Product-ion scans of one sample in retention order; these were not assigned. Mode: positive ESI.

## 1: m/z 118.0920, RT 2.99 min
above 33% of base peak: 118.092,97.000
8-33%: 104.946,76.943,115.008,78.940,104.923,96.985,108.990,111.960

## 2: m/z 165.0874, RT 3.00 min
above 33% of base peak: 84.967
8-33%: 102.976,95.017,151.078,115.994,84.932,138.997,85.994,86.015
below 8%: 120.987

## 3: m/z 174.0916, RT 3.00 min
above 33% of base peak: 95.017,86.011
8-33%: 151.076,114.961,159.019,116.976,155.009,93.018,127.005,168.992

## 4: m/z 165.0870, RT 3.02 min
above 33% of base peak: 84.967,95.016
8-33%: 79.029,120.990,104.023,86.011
below 8%: 77.010,138.995,102.977,133.987

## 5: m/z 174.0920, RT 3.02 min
above 33% of base peak: 95.015,86.010,79.029
8-33%: 151.077,134.984,102.024,99.012,116.974,85.978,84.966

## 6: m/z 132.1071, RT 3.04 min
above 33% of base peak: 86.103
8-33%: 92.954,84.085,120.028,98.015,106.019,118.965,117.967,100.939
below 8%: 97.012

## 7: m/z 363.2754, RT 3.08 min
above 33% of base peak: 171.019,153.007,137.011
8-33%: 155.024,121.020,173.015,363.278,136.915,124.885,138.011

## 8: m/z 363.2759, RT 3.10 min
above 33% of base peak: 171.016
8-33%: 156.999,121.021,155.023,137.013,271.832,75.033,283.120,104.991,81.000

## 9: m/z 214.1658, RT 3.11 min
above 33% of base peak: 79.029,84.967
8-33%: 95.022,102.976,117.080,77.013,75.035,138.050
below 8%: 85.054,152.026

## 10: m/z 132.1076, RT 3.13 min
above 33% of base peak: 86.102
8-33%: 116.984,84.965,85.114,88.014,79.002,106.022,115.972,78.049,103.058

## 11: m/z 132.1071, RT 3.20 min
above 33% of base peak: 86.103
8-33%: 106.017,97.013,127.013,92.955,106.074,98.024,112.999,118.990,96.017

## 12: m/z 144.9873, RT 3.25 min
above 33% of base peak: 84.967,122.026,121.972
8-33%: 102.022,85.096,93.041,122.108,86.011,95.011,80.026

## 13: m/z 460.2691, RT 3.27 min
above 33% of base peak: 119.091,107.091
8-33%: 135.085,91.060,119.067,136.090,415.214,120.092,331.891
below 8%: 108.095

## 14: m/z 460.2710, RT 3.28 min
above 33% of base peak: 119.089,107.092,135.086
8-33%: 120.095,415.212,81.039,117.076,416.223,91.063,143.091

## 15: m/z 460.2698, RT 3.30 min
above 33% of base peak: 119.091,107.093
8-33%: 135.087,322.227,91.059
below 8%: 281.152,290.896,415.214,389.113,129.075

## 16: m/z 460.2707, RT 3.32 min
above 33% of base peak: 119.091,107.091
8-33%: 415.211,91.060,120.092,115.968,119.064,135.086,393.881,83.053

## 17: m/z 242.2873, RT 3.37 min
above 33% of base peak: 242.287
8-33%: 113.021,152.037,192.914,228.921
below 8%: 132.964,160.921,176.901,187.092,84.966

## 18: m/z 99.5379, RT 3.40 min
above 33% of base peak: 97.017
8-33%: 88.010,86.027
below 8%: 74.948

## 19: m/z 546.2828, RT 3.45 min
above 33% of base peak: 88.047,98.991
8-33%: 361.268,95.091,115.971,105.078,84.087,475.794,229.082,458.923

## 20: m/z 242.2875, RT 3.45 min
above 33% of base peak: 242.290
8-33%: 155.983,129.054,200.123,209.821,186.996,167.006,176.089,192.975,200.993

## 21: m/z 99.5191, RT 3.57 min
above 33% of base peak: 97.016
8-33%: 88.012,89.008,90.009,81.970,79.016
below 8%: 74.943

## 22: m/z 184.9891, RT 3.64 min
above 33% of base peak: 116.975,117.985
8-33%: 142.981,131.982,93.962,76.961,143.040,105.009,124.993,163.949

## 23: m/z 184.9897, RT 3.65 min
above 33% of base peak: 116.978,117.982,126.972,84.967
8-33%: 133.983,102.975,93.963,119.008,152.975,77.019

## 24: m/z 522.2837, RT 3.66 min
above 33% of base peak: 98.990,337.274,339.291,81.076,83.091,125.005
8-33%: 184.077,88.047,245.936,109.108

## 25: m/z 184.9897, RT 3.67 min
above 33% of base peak: 116.977,117.985,118.974,102.964
8-33%: 119.982,120.988,128.969,134.983,115.016,163.973

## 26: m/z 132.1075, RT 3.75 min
above 33% of base peak: 86.104
8-33%: 97.019,99.012,92.955,107.017,127.001,88.013,103.011,75.034,116.976

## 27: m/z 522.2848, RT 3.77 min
above 33% of base peak: 88.048,98.990,173.027,337.277
8-33%: 339.296,338.282,95.092,81.077,93.076,184.080

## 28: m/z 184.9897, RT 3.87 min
above 33% of base peak: 116.978
8-33%: 128.969,172.971,118.978,93.965,120.952,103.957,135.950,126.972,101.958

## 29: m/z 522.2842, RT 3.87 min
above 33% of base peak: 98.991,88.046,173.026,339.294,95.095
8-33%: 93.079,263.237,83.092,91.062,79.061

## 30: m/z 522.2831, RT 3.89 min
above 33% of base peak: 98.990,88.046
8-33%: 339.295,81.078,337.276,95.094,341.310,155.008,173.024,340.299

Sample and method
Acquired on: impact
Run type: blank
Method: LC-MS C18 positive ESI, maXis Impact
Tags: Chagas, fecal, Trypanosoma cruzi
Repository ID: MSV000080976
